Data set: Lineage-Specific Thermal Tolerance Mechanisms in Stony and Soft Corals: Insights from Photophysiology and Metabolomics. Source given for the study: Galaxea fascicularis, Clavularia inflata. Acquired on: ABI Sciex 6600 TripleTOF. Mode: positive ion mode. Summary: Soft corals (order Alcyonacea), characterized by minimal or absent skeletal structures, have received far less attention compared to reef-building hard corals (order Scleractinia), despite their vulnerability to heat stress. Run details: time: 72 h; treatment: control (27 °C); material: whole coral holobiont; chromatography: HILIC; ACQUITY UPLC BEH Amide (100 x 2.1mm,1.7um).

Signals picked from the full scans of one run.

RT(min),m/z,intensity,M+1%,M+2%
2.87,383.145,1.2e7,18,-
2.87,279.243,1.2e7,19,-
2.87,764.603,8.2e6,48,26
2.87,156.150,4.8e6,-,-
2.87,315.195,3.9e6,23,-
2.87,71.717,3.0e6,-,-
2.87,738.587,2.7e6,42,-
2.87,424.342,2.7e6,-,-
2.87,245.113,2.4e6,-,-
2.87,337.103,2.4e6,-,-
2.87,651.250,2.3e6,-,-
2.87,543.230,1.8e6,-,-
2.87,572.145,1.7e6,-,-
2.87,236.018,1.5e6,-,-
2.87,146.081,1.4e6,-,-
2.87,150.103,1.3e6,-,-
2.87,640.235,1.3e6,54,-
2.87,509.196,1.2e6,-,-
2.87,538.184,1.2e6,-,-
2.87,365.134,1.1e6,-,-
2.87,464.166,1.1e6,-,-
2.89,71.606,1.4e7,-,-
2.89,138.043,1.3e7,-,-
2.89,159.028,8.8e6,-,-
2.89,656.546,7.8e6,40,-
2.89,591.377,2.5e6,-,-
2.89,750.587,2.5e6,53,-
2.89,660.447,2.2e6,-,-
2.89,273.084,1.5e6,-,-
2.89,548.394,1.2e6,-,-
2.90,736.572,3.8e6,55,-
2.90,398.326,3.7e6,-,-
2.90,607.183,2.9e6,-,-
2.90,642.531,2.8e6,50,-
2.90,71.605,2.6e6,-,-
2.90,560.359,2.6e6,-,-
2.90,472.193,2.0e6,-,-
2.90,127.073,1.4e6,-,-
2.90,110.035,1.3e6,-,-
2.90,293.124,1.1e6,-,-
2.90,511.255,1.1e6,-,-
2.90,414.187,1.1e6,-,-
2.91,531.375,5.7e6,34,-
2.91,221.095,4.7e6,-,-
2.91,642.436,2.3e6,-,-
2.91,522.378,1.8e6,-,-
2.91,628.514,1.6e6,-,-
2.91,710.557,1.4e6,-,-
2.91,717.061,1.4e6,-,-
2.91,224.093,1.3e6,-,-
2.91,554.058,1.2e6,-,-
2.91,251.179,1.1e6,-,-
2.92,386.326,1.2e7,22,-
2.92,365.302,4.3e6,-,-
2.92,384.311,1.7e6,-,-
2.93,105.070,1.1e7,8,-
2.93,122.096,3.3e6,-,-
2.93,544.237,1.1e6,-,-
2.93,726.587,1.1e6,-,-
2.94,382.281,6.5e6,-,-
2.94,356.279,6.5e6,23,-
2.94,329.134,5.4e6,-,-
2.94,241.154,3.3e6,-,-
2.94,500.395,2.5e6,-,-
2.94,712.571,1.6e6,-,-
2.94,231.098,1.3e6,-,-
2.94,297.108,1.1e6,-,-
2.95,372.311,9.7e6,-,-
2.95,174.124,6.5e6,-,-
2.95,158.117,3.8e6,-,-
2.95,180.102,3.6e6,-,-
2.95,358.295,3.0e6,-,-
2.95,517.361,1.8e6,37,-
2.95,370.295,1.5e6,-,-
2.95,141.139,1.1e6,-,-
2.96,86.060,5.9e6,-,-
2.96,301.216,5.0e6,22,-
2.96,321.167,3.4e6,-,-
2.96,319.227,3.1e6,-,-
2.96,482.347,2.1e6,-,-
2.96,574.467,1.9e6,-,-
2.96,529.215,1.3e6,-,-
2.96,492.369,1.3e6,-,-
2.96,498.379,1.2e6,-,-
2.96,875.071,1.1e6,-,-
2.97,474.379,4.8e6,-,-
2.97,338.050,1.6e6,-,-
2.97,179.041,1.5e6,-,-
2.98,377.155,2.9e6,-,-
2.98,368.279,2.8e6,-,-
2.98,177.043,1.7e6,-,-
2.98,494.383,1.1e6,-,-
3.00,524.407,9.3e6,42,-
3.00,503.344,9.2e6,34,-
3.00,132.102,8.0e6,-,-
3.00,347.194,1.5e6,-,-
3.01,604.373,7.5e6,54,-
3.01,508.375,6.0e6,30,-
3.01,140.595,4.1e6,-,-
3.01,637.368,3.5e6,62,-
3.01,115.123,3.2e6,-,-
3.01,340.047,2.3e6,-,-
3.01,712.068,2.2e6,-,-
3.01,464.214,2.1e6,-,-
3.01,336.165,2.0e6,-,-
3.01,552.061,1.8e6,-,-
3.01,140.845,1.6e6,-,-
3.01,392.191,1.6e6,-,-
3.01,597.342,1.5e6,-,-
3.01,140.591,1.5e6,-,-
3.01,140.093,1.3e6,-,-
3.01,154.980,1.3e6,-,-
3.01,147.067,1.2e6,-,-
3.01,551.063,1.2e6,-,-
3.01,709.073,1.1e6,-,-
3.01,146.071,1.1e6,-,-
3.01,339.049,1.1e6,-,-
3.02,561.366,6.3e6,-,-
3.02,713.067,3.5e6,70,93
3.02,612.374,2.5e6,-,-
3.02,553.059,2.0e6,-,-
3.02,398.164,1.9e6,-,-
3.02,184.073,1.7e6,-,-
3.02,265.082,1.4e6,-,-
3.02,603.363,1.3e6,-,-
3.03,178.134,7.5e6,-,-
3.03,188.128,3.1e6,-,-
3.03,544.341,1.5e6,-,-
3.03,873.075,1.5e6,85,72
3.04,466.352,9.1e6,34,-
3.04,711.070,2.6e6,-,-
3.04,550.373,2.4e6,-,-
3.04,446.347,1.9e6,-,-
3.04,344.279,1.8e6,-,-
3.04,426.322,1.4e6,-,-
3.04,98.984,1.3e6,-,-
3.04,554.058,1.2e6,-,-
3.05,536.358,1.3e7,35,-
3.05,464.337,8.7e6,31,-
3.05,102.128,2.1e6,-,-
3.05,516.390,1.9e6,-,-
3.06,384.177,4.1e6,15,-
3.06,370.161,2.5e6,-,-
3.07,480.345,1.4e7,25,-
3.07,297.185,1.0e7,22,-
3.07,315.119,7.0e6,-,-
3.07,335.183,6.7e6,-,-
3.07,299.201,3.4e6,-,-
3.07,100.076,3.3e6,-,-
3.07,504.390,1.8e6,-,-
3.07,342.264,1.4e6,-,-
3.07,462.321,1.3e6,-,-
3.08,493.237,4.7e6,29,-
3.08,514.374,2.6e6,-,-
3.08,146.980,2.2e6,-,-
3.08,553.258,1.8e6,30,-
3.08,283.092,1.7e6,-,-
3.08,475.227,1.2e6,-,-
3.09,294.315,5.5e6,-,-
3.09,312.326,2.1e6,-,-
3.09,448.319,2.0e6,-,-
3.09,101.035,2.0e6,-,-
3.09,467.314,1.5e6,-,-
3.11,804.329,1.4e7,45,8
3.11,549.219,1.2e7,33,-
3.11,429.186,1.2e7,22,-
3.11,397.161,1.1e7,-,-
3.11,488.312,8.2e6,25,-
3.11,522.208,5.2e6,33,-
3.11,508.193,5.2e6,-,-
3.11,182.031,4.9e6,-,-
3.11,811.324,4.6e6,-,-
3.11,349.274,4.5e6,-,-
3.11,651.250,4.5e6,31,-
3.11,633.240,4.4e6,35,-
3.11,400.171,4.4e6,-,-
3.11,524.276,4.4e6,41,44
3.11,410.232,4.2e6,-,-
3.11,674.267,3.7e6,46,-
3.11,674.365,3.7e6,-,-
3.11,654.251,3.5e6,-,-
3.11,647.257,3.4e6,-,-
3.11,535.281,3.0e6,-,-
3.11,800.604,3.0e6,43,-
3.11,414.187,3.0e6,-,-
3.11,797.308,2.9e6,-,-
3.11,686.276,2.8e6,-,-
3.11,660.252,2.8e6,-,-
3.11,779.298,2.8e6,-,-
3.11,535.204,2.7e6,-,-
3.11,377.305,2.6e6,-,-
3.11,579.307,2.5e6,-,-
3.11,73.919,2.5e6,-,-
3.11,525.219,2.5e6,-,-
3.11,504.276,2.3e6,-,-
3.11,929.376,2.2e6,-,-
3.11,428.243,2.2e6,-,-
3.11,75.476,2.2e6,-,-
3.11,630.339,2.1e6,-,-
3.11,526.203,2.0e6,-,-
